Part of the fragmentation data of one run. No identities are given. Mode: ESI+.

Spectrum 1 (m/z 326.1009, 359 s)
{95.0472, 24}
{105.0316, 791}
{106.0345, 48}
{149.0568, 999}
{150.0597, 93}
{181.0300, 62}
{199.0416, 130}
{207.0462, 36}
{225.0555, 90}
{303.0658, 48}

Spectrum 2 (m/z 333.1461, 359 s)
{77.0378, 12}
{95.0473, 12}
{105.0315, 361}
{106.0348, 29}
{149.0565, 999}
{150.0598, 121}
{160.9878, 20}
{178.9978, 40}
{197.0081, 68}
{215.0181, 84}

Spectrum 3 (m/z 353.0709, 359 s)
{105.0321, 999}
{149.0568, 629}
{160.9888, 158}
{178.9984, 247}
{197.0079, 507}
{215.0170, 766}
{267.0462, 150}
{285.0597, 201}
{311.0713, 180}
{351.2045, 140}

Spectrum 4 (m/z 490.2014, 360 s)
{105.0314, 379}
{149.0565, 599}
{215.0181, 78}
{285.0585, 74}
{334.0897, 999}
{335.0925, 84}
{371.0728, 142}
{389.0829, 86}
{475.0973, 340}
{476.1007, 80}

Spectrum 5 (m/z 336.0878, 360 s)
{105.0315, 999}
{106.0350, 102}
{149.0564, 909}
{150.0601, 200}
{160.9879, 152}
{178.9977, 299}
{197.0079, 481}
{215.0180, 626}
{267.0483, 76}
{285.0582, 86}

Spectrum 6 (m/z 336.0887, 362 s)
{105.0319, 999}
{106.0348, 92}
{149.0568, 888}
{150.0601, 158}
{160.9881, 150}
{178.9981, 302}
{197.0083, 480}
{215.0185, 626}
{267.0492, 84}
{285.0593, 87}

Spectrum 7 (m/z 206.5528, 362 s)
{77.0385, 110}
{95.0467, 192}
{105.0327, 999}
{106.0365, 69}
{116.9985, 80}
{160.9872, 237}
{178.9978, 566}
{180.0006, 49}
{197.0081, 994}
{198.0122, 45}

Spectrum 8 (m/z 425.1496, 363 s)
{105.0313, 152}
{149.0572, 176}
{154.9290, 52}
{180.9882, 58}
{215.0192, 72}
{341.1280, 65}
{373.2176, 57}
{423.2297, 51}
{423.2612, 101}
{425.1495, 999}

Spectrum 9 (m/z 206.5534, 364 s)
{77.0377, 143}
{84.9587, 93}
{95.0476, 197}
{105.0328, 935}
{106.0347, 83}
{116.9978, 134}
{160.9880, 273}
{178.9983, 508}
{189.0406, 73}
{197.0081, 999}

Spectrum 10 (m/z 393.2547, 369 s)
{261.2165, 16}
{317.1729, 31}
{335.1837, 136}
{336.1882, 52}
{353.1941, 86}
{354.1958, 34}
{355.2076, 23}
{373.2186, 29}
{391.2322, 29}
{393.2547, 999}

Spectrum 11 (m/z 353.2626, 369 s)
{81.0686, 406}
{93.0685, 440}
{95.0841, 600}
{107.0839, 424}
{121.0991, 488}
{131.0829, 370}
{135.1144, 461}
{149.1295, 417}
{233.0740, 999}
{261.2167, 814}

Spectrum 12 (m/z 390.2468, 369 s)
{81.0700, 196}
{93.0679, 238}
{135.1147, 198}
{149.1296, 206}
{243.2061, 256}
{261.2172, 489}
{317.1736, 243}
{335.1839, 999}
{336.1871, 233}
{353.1949, 610}

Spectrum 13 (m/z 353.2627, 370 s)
{81.0687, 304}
{93.0683, 420}
{95.0841, 484}
{107.0837, 341}
{121.0987, 372}
{135.1139, 391}
{149.1299, 322}
{233.0742, 999}
{261.2172, 560}
{337.1985, 319}

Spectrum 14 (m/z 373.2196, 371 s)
{105.0314, 173}
{149.0572, 807}
{178.9966, 143}
{197.0065, 185}
{215.0194, 290}
{355.2081, 527}
{371.1797, 140}
{371.2125, 171}
{371.2680, 999}
{373.2182, 463}

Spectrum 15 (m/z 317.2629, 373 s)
{81.0690, 58}
{95.0836, 118}
{97.1000, 49}
{105.0317, 345}
{107.0840, 58}
{109.0993, 84}
{123.1149, 53}
{147.1143, 51}
{149.0569, 999}
{150.0602, 113}

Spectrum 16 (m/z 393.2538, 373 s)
{105.0322, 64}
{149.0572, 278}
{233.0651, 80}
{247.0811, 58}
{337.2004, 52}
{349.1630, 55}
{355.2066, 109}
{373.2202, 149}
{391.2379, 999}
{393.2532, 412}

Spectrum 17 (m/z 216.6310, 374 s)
{95.0843, 160}
{105.0316, 554}
{130.9966, 138}
{149.0096, 157}
{159.0295, 135}
{160.9887, 177}
{178.9988, 308}
{189.0399, 133}
{197.0080, 925}
{215.0178, 999}

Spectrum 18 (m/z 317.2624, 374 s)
{81.0687, 33}
{95.0840, 53}
{105.0318, 408}
{109.0987, 33}
{149.0567, 999}
{150.0602, 108}
{156.9782, 37}
{174.9883, 43}
{192.9980, 49}
{249.0589, 64}

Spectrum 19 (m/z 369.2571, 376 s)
{93.0678, 304}
{95.0841, 243}
{109.0996, 261}
{133.0990, 237}
{147.1143, 219}
{151.1088, 582}
{161.1282, 270}
{179.1400, 999}
{277.2093, 546}
{369.2554, 476}

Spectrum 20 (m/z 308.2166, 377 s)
{122.0564, 53}
{125.0940, 52}
{164.1037, 999}
{165.1068, 73}
{178.1200, 57}
{192.1347, 816}
{193.1372, 105}
{262.2109, 86}
{290.2057, 164}
{293.2065, 139}

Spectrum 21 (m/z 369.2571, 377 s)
{93.0690, 346}
{95.0843, 248}
{107.0841, 258}
{109.0990, 204}
{133.0980, 201}
{135.1149, 272}
{151.1089, 999}
{161.1297, 352}
{179.1395, 725}
{277.2119, 669}

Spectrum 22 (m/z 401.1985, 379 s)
{105.0330, 101}
{149.0572, 189}
{197.0103, 123}
{215.0190, 115}
{311.1819, 130}
{329.1926, 131}
{345.1357, 304}
{399.2336, 87}
{399.3000, 195}
{401.1999, 999}

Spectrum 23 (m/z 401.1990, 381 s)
{105.0324, 56}
{149.0571, 94}
{271.0624, 72}
{289.0749, 68}
{311.1836, 63}
{329.1953, 116}
{330.1940, 52}
{345.1375, 325}
{399.3011, 129}
{401.1984, 999}

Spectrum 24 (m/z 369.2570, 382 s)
{81.0328, 215}
{93.0684, 199}
{95.0475, 227}
{107.0835, 262}
{133.0988, 291}
{147.1141, 226}
{151.1089, 999}
{165.1242, 348}
{249.2163, 237}
{277.2108, 641}

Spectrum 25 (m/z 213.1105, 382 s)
{84.9589, 104}
{91.0517, 113}
{95.0482, 111}
{98.9747, 211}
{105.0318, 999}
{130.9996, 297}
{149.0092, 86}
{149.0562, 448}
{167.0172, 91}
{197.0075, 96}

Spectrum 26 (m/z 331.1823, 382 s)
{91.0528, 49}
{105.0320, 362}
{119.0471, 346}
{149.0567, 999}
{150.0595, 85}
{163.0724, 438}
{164.0757, 51}
{311.1801, 68}
{329.1923, 44}
{331.1823, 198}

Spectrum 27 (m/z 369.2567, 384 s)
{81.0328, 216}
{81.0687, 169}
{95.0476, 238}
{107.0832, 193}
{133.0981, 251}
{147.1137, 171}
{151.1091, 999}
{165.1241, 313}
{249.2159, 249}
{277.2112, 569}

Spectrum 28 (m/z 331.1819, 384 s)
{95.0475, 41}
{95.0841, 42}
{105.0317, 374}
{106.0350, 56}
{149.0565, 999}
{150.0597, 131}
{163.0701, 43}
{311.1837, 63}
{329.1938, 49}
{331.1830, 628}

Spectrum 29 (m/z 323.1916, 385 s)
{107.0830, 11}
{109.0030, 133}
{136.9971, 999}
{138.0010, 27}
{155.0077, 118}
{197.0074, 33}
{211.0695, 41}
{215.0170, 45}
{305.2868, 13}
{321.1932, 12}

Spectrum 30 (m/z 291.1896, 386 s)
{105.0676, 121}
{107.0475, 135}
{107.0822, 152}
{109.0645, 126}
{119.0833, 115}
{145.0999, 122}
{149.0916, 146}
{151.1081, 150}
{165.0874, 999}
{291.1895, 192}

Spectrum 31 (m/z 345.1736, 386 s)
{97.0639, 27}
{105.0315, 442}
{106.0336, 28}
{163.0713, 274}
{165.0880, 27}
{215.0390, 52}
{233.0508, 154}
{289.1115, 440}
{290.1159, 31}
{345.1737, 999}

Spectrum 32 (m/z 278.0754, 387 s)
{95.0478, 211}
{95.0838, 205}
{105.0319, 999}
{149.0567, 349}
{163.0247, 466}
{167.0826, 228}
{178.9980, 357}
{195.0781, 191}
{197.0085, 896}
{215.0200, 934}

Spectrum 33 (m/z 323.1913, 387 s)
{98.9820, 21}
{105.0316, 15}
{109.0024, 107}
{136.9969, 999}
{138.0011, 30}
{138.9752, 16}
{155.0074, 117}
{156.9880, 30}
{211.0679, 29}
{215.0176, 21}

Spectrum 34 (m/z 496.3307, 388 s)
{86.0957, 52}
{104.1049, 214}
{124.9975, 55}
{163.0712, 54}
{184.0697, 999}
{185.0734, 86}
{261.1030, 61}
{313.2672, 63}
{478.3215, 42}
{496.3304, 254}

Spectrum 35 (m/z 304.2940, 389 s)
{91.0529, 999}
{92.0563, 79}
{105.0327, 73}
{109.0990, 75}
{211.1985, 75}
{212.2327, 853}
{213.2383, 118}
{215.0207, 80}
{288.1886, 144}
{304.2936, 843}

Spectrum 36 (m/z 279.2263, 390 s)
{67.0553, 211}
{81.0679, 936}
{91.0520, 185}
{93.0684, 380}
{95.0840, 999}
{105.0672, 166}
{107.0823, 340}
{109.0994, 263}
{131.0830, 169}
{167.0812, 252}

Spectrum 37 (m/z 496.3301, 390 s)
{86.0961, 29}
{104.1049, 226}
{124.9973, 48}
{184.0696, 999}
{185.0725, 71}
{261.1052, 54}
{313.2690, 50}
{478.3217, 44}
{493.3036, 43}
{496.3301, 187}

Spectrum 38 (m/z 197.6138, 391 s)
{81.0690, 544}
{128.9833, 451}
{130.0429, 540}
{151.0675, 884}
{167.0358, 663}
{171.0322, 564}
{181.0486, 510}
{185.0458, 999}
{189.0404, 477}
{193.0352, 661}

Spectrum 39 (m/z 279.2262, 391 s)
{67.0533, 236}
{79.0530, 224}
{81.0690, 838}
{93.0679, 164}
{95.0838, 999}
{107.0832, 167}
{109.0992, 285}
{121.0985, 155}
{131.0826, 159}
{215.0174, 187}

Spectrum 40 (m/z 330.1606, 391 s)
{95.0842, 100}
{105.0314, 999}
{149.0567, 582}
{160.9888, 119}
{163.0715, 240}
{178.9972, 266}
{197.0079, 388}
{215.0183, 562}
{217.0701, 134}
{283.1153, 135}

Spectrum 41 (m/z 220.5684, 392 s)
{77.0384, 82}
{95.0482, 111}
{105.0318, 663}
{117.0004, 82}
{160.9866, 239}
{178.9982, 538}
{197.0085, 810}
{215.0186, 999}
{216.0211, 63}
{217.0687, 99}

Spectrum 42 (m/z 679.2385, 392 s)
{317.1720, 47}
{335.1825, 233}
{337.0980, 999}
{338.1011, 221}
{353.1928, 190}
{365.1285, 659}
{366.1320, 140}
{659.3132, 109}
{660.3170, 46}
{677.3245, 110}

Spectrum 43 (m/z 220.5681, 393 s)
{77.0371, 79}
{95.0474, 222}
{105.0326, 798}
{106.0360, 71}
{116.9992, 64}
{160.9882, 269}
{178.9980, 450}
{197.0077, 892}
{215.0184, 999}
{217.0696, 100}

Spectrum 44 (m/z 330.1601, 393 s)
{81.0684, 105}
{95.0837, 117}
{105.0313, 999}
{149.0569, 608}
{163.0716, 169}
{178.9970, 244}
{197.0080, 452}
{215.0183, 572}
{217.0693, 120}
{283.1149, 124}

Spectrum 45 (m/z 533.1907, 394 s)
{105.0315, 826}
{163.0720, 761}
{164.0748, 104}
{215.0188, 116}
{362.1206, 988}
{363.1258, 146}
{503.1269, 999}
{504.1331, 330}
{521.1398, 106}
{531.3513, 332}

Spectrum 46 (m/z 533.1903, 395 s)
{105.0315, 916}
{163.0721, 713}
{215.0185, 100}
{362.1206, 822}
{363.1236, 117}
{399.1046, 102}
{503.1277, 999}
{504.1306, 313}
{521.1363, 129}
{531.3469, 92}

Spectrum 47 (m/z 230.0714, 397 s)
{56.9649, 43}
{77.0382, 87}
{95.0478, 115}
{105.0314, 671}
{106.0358, 47}
{116.9977, 56}
{160.9860, 151}
{178.9972, 368}
{197.0086, 615}
{215.0179, 999}

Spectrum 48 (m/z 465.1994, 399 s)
{105.0308, 145}
{149.0560, 131}
{215.0186, 109}
{295.0680, 253}
{401.1587, 400}
{419.1700, 999}
{420.1676, 151}
{437.1790, 537}
{462.2874, 104}
{463.2881, 159}

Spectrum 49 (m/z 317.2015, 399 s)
{95.0839, 19}
{105.0313, 456}
{106.0345, 41}
{128.9820, 14}
{149.0559, 999}
{150.0590, 109}
{155.0672, 22}
{161.1289, 14}
{197.0077, 21}
{317.2019, 83}

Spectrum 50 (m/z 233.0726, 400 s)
{77.0371, 79}
{95.0468, 113}
{105.0314, 681}
{106.0345, 67}
{160.9870, 245}
{178.9978, 470}
{197.0076, 841}
{198.0103, 89}
{215.0178, 999}
{216.0214, 103}

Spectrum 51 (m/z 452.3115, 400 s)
{89.0581, 207}
{105.0315, 198}
{145.1190, 211}
{155.0674, 867}
{157.0831, 212}
{163.0715, 179}
{163.1294, 264}
{317.1879, 229}
{331.1439, 999}
{449.2775, 223}

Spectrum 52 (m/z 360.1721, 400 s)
{77.0379, 14}
{95.0470, 17}
{105.0312, 942}
{106.0347, 67}
{160.9875, 25}
{163.0716, 999}
{164.0753, 83}
{178.9976, 50}
{197.0079, 90}
{215.0174, 105}

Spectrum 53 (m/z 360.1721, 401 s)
{77.0378, 13}
{95.0467, 18}
{105.0311, 991}
{106.0343, 70}
{160.9867, 28}
{163.0714, 999}
{164.0746, 86}
{178.9972, 53}
{197.0073, 85}
{215.0172, 115}

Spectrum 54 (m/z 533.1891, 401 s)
{105.0311, 891}
{163.0712, 999}
{164.0749, 126}
{301.1019, 315}
{362.1193, 865}
{381.0920, 149}
{399.1021, 478}
{503.1261, 907}
{504.1297, 285}
{521.1357, 325}

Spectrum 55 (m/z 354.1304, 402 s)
{95.0472, 44}
{105.0309, 999}
{106.0346, 80}
{163.0714, 369}
{164.0750, 42}
{181.0314, 42}
{199.0401, 146}
{303.0651, 48}
{325.0838, 35}
{343.0940, 36}

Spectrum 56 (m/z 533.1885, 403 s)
{105.0309, 935}
{163.0712, 999}
{215.0170, 138}
{301.1019, 279}
{362.1194, 845}
{381.0920, 164}
{399.1019, 484}
{503.1255, 916}
{504.1297, 286}
{521.1355, 280}

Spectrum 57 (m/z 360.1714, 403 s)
{77.0375, 15}
{95.0470, 17}
{105.0309, 980}
{106.0343, 74}
{160.9870, 26}
{163.0712, 999}
{164.0746, 91}
{178.9970, 56}
{197.0072, 90}
{215.0172, 117}

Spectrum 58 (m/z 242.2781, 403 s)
{105.0310, 866}
{106.0352, 101}
{150.9785, 89}
{160.9867, 135}
{178.9973, 527}
{197.0072, 896}
{198.0093, 82}
{215.0175, 999}
{216.0221, 115}
{242.2819, 263}

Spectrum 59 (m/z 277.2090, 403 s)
{81.0687, 202}
{91.0525, 220}
{93.0681, 253}
{105.0682, 203}
{107.0830, 223}
{165.1234, 194}
{178.9965, 345}
{197.0074, 793}
{215.0174, 999}
{277.2092, 236}

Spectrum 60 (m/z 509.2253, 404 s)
{105.0308, 923}
{163.0711, 999}
{215.0177, 161}
{301.1017, 292}
{362.1192, 725}
{381.0919, 156}
{399.1020, 552}
{400.1057, 130}
{503.1260, 889}
{504.1298, 305}

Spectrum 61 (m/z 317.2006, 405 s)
{105.0310, 434}
{106.0342, 45}
{149.0562, 999}
{150.0598, 108}
{151.0603, 16}
{197.0096, 18}
{215.0150, 26}
{317.1994, 179}

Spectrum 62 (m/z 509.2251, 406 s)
{105.0308, 975}
{163.0710, 999}
{215.0168, 155}
{301.1021, 296}
{362.1189, 746}
{381.0913, 170}
{399.1017, 568}
{400.1052, 127}
{503.1251, 853}
{504.1293, 279}

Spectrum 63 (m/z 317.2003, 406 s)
{105.0309, 381}
{106.0338, 57}
{149.0556, 999}
{150.0591, 87}
{151.1103, 12}
{178.9969, 12}
{197.0046, 19}
{215.0175, 19}
{273.1339, 13}
{317.2008, 211}

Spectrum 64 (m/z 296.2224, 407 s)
{79.0525, 298}
{81.0319, 699}
{81.0681, 383}
{93.0677, 339}
{95.0468, 551}
{105.0674, 312}
{133.0973, 399}
{151.1080, 999}
{165.1233, 665}
{277.2083, 301}

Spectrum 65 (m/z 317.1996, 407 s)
{95.0454, 23}
{105.0304, 399}
{106.0330, 39}
{133.0948, 20}
{149.0556, 999}
{150.0584, 117}
{178.9958, 20}
{197.0053, 18}
{215.0154, 23}
{317.1979, 263}

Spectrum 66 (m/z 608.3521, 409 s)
{89.0573, 258}
{133.0814, 453}
{177.1065, 241}
{247.1978, 257}
{317.1988, 527}
{407.1906, 193}
{451.2161, 237}
{495.2406, 158}
{605.4047, 999}
{606.4070, 394}

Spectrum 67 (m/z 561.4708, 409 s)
{89.0575, 88}
{95.0826, 86}
{121.0607, 86}
{133.0821, 142}
{177.1065, 95}
{307.2533, 93}
{451.2159, 99}
{543.4602, 108}
{559.3656, 197}
{561.4706, 999}

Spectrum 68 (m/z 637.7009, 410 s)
{89.0567, 104}
{133.0812, 161}
{144.0722, 92}
{177.1059, 119}
{247.1979, 120}
{319.1845, 180}
{337.1945, 999}
{338.1977, 170}
{355.2046, 388}
{373.2137, 102}

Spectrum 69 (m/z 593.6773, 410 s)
{89.0575, 624}
{121.0604, 349}
{133.0818, 999}
{144.0727, 550}
{177.1059, 690}
{247.1972, 654}
{407.1917, 511}
{451.2171, 596}
{495.2419, 413}
{591.3873, 358}

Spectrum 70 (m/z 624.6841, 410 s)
{89.0572, 36}
{133.0814, 56}
{177.1071, 41}
{451.2164, 38}
{477.9751, 38}
{539.9885, 102}
{622.0097, 999}
{622.6772, 106}
{623.0121, 271}
{624.6820, 426}

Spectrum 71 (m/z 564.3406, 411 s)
{89.0592, 196}
{133.0852, 266}
{177.1112, 160}
{247.2042, 139}
{407.2030, 140}
{451.2279, 170}
{561.3938, 999}
{561.4854, 720}
{562.3981, 381}
{562.4877, 361}

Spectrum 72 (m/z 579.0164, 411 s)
{89.0598, 538}
{121.0638, 363}
{133.0849, 999}
{144.0762, 401}
{166.0898, 365}
{177.1105, 571}
{247.2042, 533}
{407.2011, 459}
{451.2267, 647}
{495.2531, 402}

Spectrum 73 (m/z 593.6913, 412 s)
{89.0595, 749}
{121.0641, 359}
{133.0848, 999}
{144.0763, 560}
{166.0894, 367}
{177.1108, 605}
{247.2029, 684}
{407.2012, 505}
{451.2278, 621}
{495.2538, 415}

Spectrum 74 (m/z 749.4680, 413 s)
{89.0620, 34}
{133.0888, 65}
{144.0801, 38}
{166.0940, 31}
{177.1160, 41}
{247.2108, 48}
{291.2379, 36}
{746.4579, 54}
{746.9653, 51}
{749.4672, 999}

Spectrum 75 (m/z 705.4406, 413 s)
{89.0621, 29}
{133.0887, 54}
{144.0803, 26}
{177.1162, 32}
{247.2112, 42}
{291.2382, 31}
{702.4303, 57}
{702.9340, 44}
{703.4382, 27}
{705.4401, 999}

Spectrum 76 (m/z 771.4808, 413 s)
{89.0619, 38}
{133.0889, 80}
{144.0802, 39}
{177.1158, 42}
{247.2109, 47}
{291.2381, 45}
{768.4733, 50}
{768.9862, 60}
{769.4927, 41}
{771.4814, 999}

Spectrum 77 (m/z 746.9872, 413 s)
{89.0618, 448}
{133.0889, 999}
{144.0801, 357}
{166.0938, 292}
{177.1161, 566}
{247.2110, 622}
{291.2386, 636}
{407.2127, 258}
{451.2408, 321}
{495.2693, 203}

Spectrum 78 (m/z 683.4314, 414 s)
{89.0624, 27}
{133.0897, 52}
{144.0814, 24}
{177.1172, 30}
{247.2129, 37}
{291.2410, 29}
{680.4215, 64}
{680.9231, 51}
{681.4263, 28}
{683.4308, 999}

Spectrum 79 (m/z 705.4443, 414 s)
{89.0626, 28}
{133.0898, 57}
{144.0812, 28}
{177.1178, 29}
{247.2129, 40}
{291.2408, 28}
{702.4360, 62}
{702.9383, 46}
{703.4419, 25}
{705.4446, 999}

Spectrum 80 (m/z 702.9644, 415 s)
{89.0628, 519}
{121.0684, 230}
{133.0897, 999}
{144.0810, 361}
{166.0954, 341}
{177.1169, 515}
{247.2124, 726}
{291.2401, 585}
{407.2153, 337}
{451.2419, 320}

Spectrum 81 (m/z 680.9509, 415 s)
{89.0623, 521}
{121.0680, 274}
{133.0895, 999}
{144.0814, 327}
{166.0952, 363}
{177.1169, 538}
{247.2124, 782}
{291.2397, 600}
{407.2165, 299}
{451.2442, 349}

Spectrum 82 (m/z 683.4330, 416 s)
{89.0626, 28}
{133.0898, 47}
{144.0812, 24}
{177.1174, 25}
{247.2134, 39}
{291.2410, 24}
{680.4237, 64}
{680.9247, 44}
{681.4297, 23}
{683.4326, 999}

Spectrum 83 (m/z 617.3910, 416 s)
{89.0627, 24}
{133.0899, 40}
{144.0814, 22}
{177.1176, 23}
{247.2138, 37}
{451.2437, 22}
{614.3819, 86}
{614.8840, 54}
{615.3845, 28}
{617.3907, 999}

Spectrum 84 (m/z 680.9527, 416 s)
{89.0628, 525}
{133.0900, 999}
{144.0818, 378}
{166.0960, 346}
{177.1177, 552}
{247.2134, 720}
{291.2411, 489}
{407.2168, 327}
{451.2448, 355}
{495.2717, 265}

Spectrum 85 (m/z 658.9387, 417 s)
{89.0629, 631}
{121.0682, 321}
{133.0904, 999}
{144.0820, 393}
{166.0963, 336}
{177.1177, 606}
{247.2136, 798}
{291.2412, 552}
{407.2180, 364}
{451.2449, 372}

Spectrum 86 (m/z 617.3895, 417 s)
{89.0626, 21}
{133.0896, 38}
{144.0807, 20}
{247.2125, 33}
{291.2399, 20}
{451.2417, 21}
{614.3799, 90}
{614.8816, 58}
{615.3824, 30}
{617.3888, 999}

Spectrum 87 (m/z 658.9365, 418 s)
{89.0626, 570}
{121.0681, 296}
{133.0898, 999}
{144.0813, 452}
{166.0954, 339}
{177.1172, 500}
{247.2125, 690}
{291.2407, 492}
{407.2152, 289}
{451.2428, 365}

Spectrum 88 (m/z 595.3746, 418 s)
{89.0626, 23}
{133.0898, 39}
{177.1175, 21}
{247.2126, 29}
{291.2393, 18}
{451.2431, 19}
{592.3669, 89}
{592.8673, 58}
{593.3680, 29}
{595.3750, 999}

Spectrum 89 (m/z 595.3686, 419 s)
{89.0618, 19}
{133.0882, 32}
{144.0795, 16}
{177.1152, 21}
{247.2099, 26}
{451.2382, 20}
{592.3599, 80}
{592.8619, 50}
{593.3629, 28}
{595.3689, 999}

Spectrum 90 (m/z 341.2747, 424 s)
{105.0357, 149}
{106.0397, 11}
{147.1190, 10}
{163.0797, 147}
{207.0573, 15}
{251.0865, 19}
{277.1006, 11}
{339.2211, 22}
{339.7198, 15}
{341.2748, 999}

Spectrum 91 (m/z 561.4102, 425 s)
{89.0620, 9}
{133.0884, 15}
{144.0808, 6}
{177.1152, 8}
{559.3495, 12}
{561.4111, 999}

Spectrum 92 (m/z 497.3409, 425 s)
{89.0639, 37}
{133.0907, 47}
{177.1199, 27}
{241.2263, 41}
{415.1973, 15}
{433.2110, 20}
{494.3341, 82}
{494.8340, 77}
{495.3353, 48}
{497.3419, 999}

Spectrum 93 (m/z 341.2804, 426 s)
{105.0377, 165}
{163.0365, 15}
{163.0819, 139}
{207.0616, 17}
{233.0770, 17}
{251.0909, 34}
{277.1052, 14}
{335.2041, 15}
{339.2347, 35}
{341.2805, 999}

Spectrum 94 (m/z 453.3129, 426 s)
{89.0634, 58}
{133.0915, 37}
{177.1205, 28}
{233.0795, 25}
{241.2274, 42}
{251.0904, 34}
{450.3028, 260}
{450.8081, 179}
{451.3130, 69}
{453.3127, 999}

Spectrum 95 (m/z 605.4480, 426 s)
{89.0641, 15}
{133.0911, 25}
{177.1197, 13}
{365.1519, 12}
{602.2316, 76}
{602.3912, 135}
{602.8909, 88}
{603.2379, 29}
{603.3964, 53}
{605.4492, 999}

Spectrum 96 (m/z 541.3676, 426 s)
{89.0644, 29}
{133.0910, 48}
{144.0835, 20}
{177.1192, 28}
{241.2254, 51}
{538.3605, 76}
{538.8614, 49}
{539.3666, 35}
{539.6717, 25}
{541.3691, 999}

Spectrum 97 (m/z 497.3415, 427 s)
{85.1055, 13}
{89.0639, 42}
{133.0918, 46}
{144.0831, 19}
{177.1195, 22}
{241.2258, 42}
{494.3333, 128}
{494.8343, 92}
{495.3320, 57}
{497.3421, 999}

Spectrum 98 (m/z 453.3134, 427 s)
{89.0641, 34}
{133.0912, 52}
{241.2265, 49}
{251.0910, 36}
{277.1077, 37}
{428.2903, 25}
{450.3049, 289}
{450.8050, 182}
{451.3057, 68}
{453.3137, 999}

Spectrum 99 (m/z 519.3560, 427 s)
{89.0639, 22}
{133.0916, 32}
{177.1198, 16}
{516.3467, 73}
{516.8499, 47}
{517.3935, 999}
{519.3562, 791}

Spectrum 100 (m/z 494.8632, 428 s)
{85.1066, 235}
{89.0642, 814}
{133.0915, 999}
{144.0831, 299}
{177.1191, 401}
{241.2260, 700}
{251.0907, 261}
{333.2041, 276}
{375.2130, 216}
{493.3306, 185}

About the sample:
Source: Homo sapiens
Instrument: impact
Study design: Fecal metabolomics of children and adolescents with type 1 diabetes compared with healthy controls. Stool extracts were analysed by untargeted LC-MS/MS, with solvent, resuspension and no-injection blanks and standard mixes as controls.
Extract: methanol-water (1:1)
Material: feces
Clinical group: type 1 diabetes
Method: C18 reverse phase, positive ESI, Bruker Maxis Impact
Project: SEED Grants - - Fecal
